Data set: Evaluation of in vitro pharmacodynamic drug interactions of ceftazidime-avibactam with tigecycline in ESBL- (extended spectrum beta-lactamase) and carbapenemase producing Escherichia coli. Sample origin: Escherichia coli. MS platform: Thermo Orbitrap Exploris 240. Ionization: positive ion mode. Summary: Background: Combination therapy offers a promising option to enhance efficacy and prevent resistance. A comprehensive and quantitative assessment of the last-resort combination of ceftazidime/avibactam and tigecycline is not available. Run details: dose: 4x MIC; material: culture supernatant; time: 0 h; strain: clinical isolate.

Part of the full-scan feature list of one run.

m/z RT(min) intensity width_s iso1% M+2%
178.0861 4.75 1.5e6 11 - -
600.3229 4.75 1.3e6 14 30 -
468.2811 4.75 1.0e6 14 - -
267.1103 4.75 1.0e6 13 - -
248.1107 4.75 8.8e5 20 - -
525.2701 4.76 6.6e6 13 - -
192.1018 4.76 6.5e6 17 - -
491.2858 4.76 5.5e6 13 36 -
103.0541 4.76 4.8e6 6 - -
131.0490 4.76 3.6e6 15 12 -
65.7851 4.76 2.4e6 16 - -
167.0833 4.76 2.4e6 15 - -
523.2391 4.76 1.0e6 16 - -
577.3414 4.76 8.4e5 17 - -
218.1175 4.76 7.8e5 6 - -
285.1206 4.78 3.4e6 13 - -
268.1328 4.78 3.0e6 13 - -
231.1583 4.78 1.2e6 8 - -
538.2583 4.78 9.8e5 16 - -
481.2651 4.78 9.7e5 11 - -
612.3050 4.78 9.6e5 19 - -
65.7845 4.78 8.7e5 14 - -
217.1334 4.78 8.0e5 14 - -
245.1282 4.78 6.9e5 17 - -
358.1606 4.78 6.7e5 18 - -
70.0650 4.80 8.3e6 11 7 -
166.0815 4.80 4.0e6 18 - -
263.0794 4.80 2.4e6 13 23 -
152.0565 4.80 1.6e6 7 - -
157.0969 4.80 6.8e5 13 - -
301.0945 4.81 4.5e6 13 - -
126.1007 4.81 3.0e6 15 - -
526.2734 4.81 2.0e6 13 19 -
190.0861 4.81 1.9e6 9 - -
263.1559 4.81 1.6e6 13 - -
228.4186 4.81 1.6e6 9 - -
266.1461 4.81 1.2e6 11 - -
517.3420 4.81 9.5e5 10 - -
150.0628 4.81 8.4e5 11 - -
414.1880 4.81 7.8e5 5 - -
